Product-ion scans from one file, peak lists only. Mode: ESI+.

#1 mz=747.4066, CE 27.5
Major (above 15% of base peak): [747.4075]
Minor (below 15%): [55.0551 67.0551 69.0706 79.0549 81.0337 81.0706 83.0860 85.0291 86.0972 91.0548 93.0707 95.0860 107.0858 109.1016 133.1014 184.0737 193.1233 195.0033 340.2920 535.2686 550.4152]

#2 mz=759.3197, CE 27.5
Major (above 15% of base peak): [515.2251 759.3192]
Minor (below 15%): [67.0551 79.0550 81.0342 81.0706 93.0704 105.0703 167.0711 169.0473 175.0367 186.0647 189.0522 203.0680 207.0989 250.0813 251.0873 351.1408 431.1682 516.2283 517.2036 531.2198]

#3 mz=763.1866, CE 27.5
Major (above 15% of base peak): [175.0388 299.0912 303.0497]
Minor (below 15%): [91.0548 93.0340 119.0494 137.0235 137.0597 147.0441 149.0234 153.0182 165.0551 165.0696 183.0806 210.0677 211.0754 225.0909 229.0498 300.0947 304.0533 315.0497 461.1441]

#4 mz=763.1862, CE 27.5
Major (above 15% of base peak): [175.0387 299.0912 303.0496]
Minor (below 15%): [91.0547 93.0340 119.0495 137.0235 137.0596 147.0439 149.0233 153.0183 165.0549 210.0674 211.0754 225.0910 229.0496 253.0856 256.0731 300.0946 304.0534 315.0496 461.1440]

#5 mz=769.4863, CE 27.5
Major (above 15% of base peak): [769.4865]
Minor (below 15%): [55.0552 61.0292 67.0552 69.0343 69.0708 73.0295 79.0548 81.0706 85.0291 86.0973 91.0550 93.0704 95.0861 105.0703 121.1016 133.1012 184.0735 477.8949 491.2581 528.7025 657.5344]

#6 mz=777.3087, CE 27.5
Major (above 15% of base peak): [159.0417 175.0368 777.3087]
Minor (below 15%): [111.0424 123.0441 137.0597 160.0457 167.0712 181.0502 189.0529 204.0764 220.0710 356.1253 384.1551 397.1619 411.1802 413.1592 427.1736 428.1811 429.1507 565.2047 580.2283]

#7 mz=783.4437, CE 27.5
Major (above 15% of base peak): [86.0971 125.0001 184.0734 783.4429]
Minor (below 15%): [55.0551 57.0707 60.0816 67.0550 69.0707 71.0738 71.0863 79.0547 81.0705 87.1004 93.0703 95.0861 98.9847 104.1072 107.0863 109.1015 185.0767 313.2750]

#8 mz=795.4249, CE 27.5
Major (above 15% of base peak): [691.4022 795.4283]
Minor (below 15%): [61.0284 67.0542 69.0333 69.0698 73.0282 79.0540 81.0696 85.0279 87.0437 91.0384 91.0538 93.0693 95.0850 97.0278 101.0228 107.0847 109.1003 413.1786 519.2913 692.4052]

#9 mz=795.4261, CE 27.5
Major (above 15% of base peak): [691.4020 795.4279]
Minor (below 15%): [61.0293 67.0552 73.0291 79.0550 81.0707 85.0291 95.0863 101.1399 109.1015 124.9881 413.1787 452.2748 519.2935 535.2679 610.7728 692.4077]

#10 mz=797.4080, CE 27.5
Major (above 15% of base peak): [707.3759]
Minor (below 15%): [67.0550 79.0550 81.0706 83.0861 91.0548 93.0706 95.0862 109.1014 119.0860 121.1013 125.0964 133.1010 135.1174 625.3214 708.3802 797.4139]

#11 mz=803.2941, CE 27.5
Major (above 15% of base peak): [153.0183 413.1416]
Minor (below 15%): [79.0185 127.0391 143.0339 187.0387 231.0293 259.0238 277.0344 303.0136 414.1446]

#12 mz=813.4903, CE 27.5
Major (above 15% of base peak): [813.4906]
Minor (below 15%): [69.0706 75.0926 110.8712 170.7917 184.0747 320.1676 535.2639 632.3890 756.6246 760.2588]

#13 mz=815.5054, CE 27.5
Major (above 15% of base peak): [815.5062]
Minor (below 15%): [67.0548 121.0645 172.1435 228.8760 263.7059 322.6532 376.9156 401.4166 683.7436]

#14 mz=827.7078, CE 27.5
Major (above 15% of base peak): [86.0970 95.0863 117.1335 136.0472 181.2012 184.0736 196.8310 316.9599 336.2116]

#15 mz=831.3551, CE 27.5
Major (above 15% of base peak): [189.0521 831.3546]
Minor (below 15%): [81.0707 190.0566 201.0526 202.0598 203.0672 205.0472 213.0895 216.0757 217.0831 231.0628 245.0791 411.1414 413.1570 425.1582 426.1646 427.1713 439.1722 605.2369 620.2582 621.2662]

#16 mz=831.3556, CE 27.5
Major (above 15% of base peak): [189.0523 216.0758 234.0863 411.1777 441.1884 622.2746 831.3551]
Minor (below 15%): [69.9962 81.0706 175.0376 201.0533 202.0611 203.0678 217.0835 229.0845 233.0789 235.0923 410.1709 412.1799 442.1925 455.2051 623.2806]

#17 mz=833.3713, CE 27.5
Major (above 15% of base peak): [189.0522 216.0757 234.0862 833.3703]
Minor (below 15%): [190.0571 202.0599 203.0679 205.0471 217.0833 218.0919 233.0784 247.0941 396.1550 411.1776 413.1568 427.1729 428.1822 429.1893 441.1880 607.2493 621.2662 622.2737]

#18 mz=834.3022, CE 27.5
Major (above 15% of base peak): [153.0182]
Minor (below 15%): [79.0185 81.0341 97.0289 107.0858 109.0288 125.0233 127.0391 135.1169 143.0340 153.1273 154.0215 171.0289 261.0392 279.0499 297.0604 315.0698 467.0821]

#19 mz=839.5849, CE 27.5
Major (above 15% of base peak): [839.5846]
Minor (below 15%): [67.0551 70.0660 79.0552 81.0707 83.0864 87.0448 91.0550 93.0708 95.0863 105.0708 107.0862 109.1019 119.0863 121.1016 275.2016 337.2249 355.2363 651.4777 821.5746]

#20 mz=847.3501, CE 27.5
Major (above 15% of base peak): [205.0471 847.3494]
Minor (below 15%): [86.0967 95.0860 167.0709 176.0444 189.0530 213.0898 216.0761 229.0848 232.0704 244.1085 396.1563 411.1466 421.1622 426.1650 427.1733 439.1738 635.2498 636.2521 637.2636 647.3388]

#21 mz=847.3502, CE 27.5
Major (above 15% of base peak): [189.0524 205.0473 216.0755 234.0860 427.1723 441.1888 638.2695 847.3494]
Minor (below 15%): [149.0234 184.0743 193.0504 217.0844 229.0844 232.0721 428.1785 429.1173 439.1743 442.1935 455.2084 457.1809 485.2172 639.2751]

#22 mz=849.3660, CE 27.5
Major (above 15% of base peak): [189.0522 205.0471 233.0783 441.1880 849.3649]
Minor (below 15%): [176.0444 202.0610 203.0691 206.0518 216.0757 217.0837 232.0713 234.0859 247.0934 413.1571 427.1718 428.1821 443.1690 457.1811 623.2493 637.2604 638.2700]

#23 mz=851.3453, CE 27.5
Major (above 15% of base peak): [189.0521 413.1569 851.3447]
Minor (below 15%): [202.0602 215.0681 216.0757 217.0837 219.0633 229.0849 232.0706 233.0786 234.0863 247.0943 399.1414 414.1625 429.1505 443.1673 457.1831 609.2311 623.2444 639.2425 654.2647]

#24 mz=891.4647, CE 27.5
Major (above 15% of base peak): [453.1154 891.4636]
Minor (below 15%): [81.0699 95.0861 107.0855 121.1007 167.0693 217.0489 393.0950 454.1186 471.1265 494.1434]

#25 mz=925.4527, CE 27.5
Major (above 15% of base peak): [925.4576]
Minor (below 15%): [67.0550 69.0344 69.0708 73.0294 79.0552 81.0344 81.0707 85.0290 91.0397 93.0704 95.0859 97.0293 405.1398 519.2935 534.3990 641.5009 647.2465 681.3447 697.3193 755.4143 907.4682]

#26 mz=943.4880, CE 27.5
Major (above 15% of base peak): [853.4547 943.4763]
Minor (below 15%): [67.0537 69.0330 73.0278 79.0535 81.0691 85.0275 91.0379 93.0689 97.0273 109.0997 243.0834 347.0948 405.1363 413.1785 519.2931 575.2300 681.3458 691.4010 854.4576 879.4720]

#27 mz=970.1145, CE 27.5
Major (above 15% of base peak): [231.0287 259.0236 277.0340 303.0132 453.0086 471.0190]
Minor (below 15%): [69.0343 81.0341 85.0290 127.0390 153.0181 187.0389 213.0180 215.0336 241.0130 257.0077 275.0182 278.0376 285.0034 287.0184 407.0029 427.0294]

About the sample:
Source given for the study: Callistemon rigidus
Instrument: Q Exactive
Study: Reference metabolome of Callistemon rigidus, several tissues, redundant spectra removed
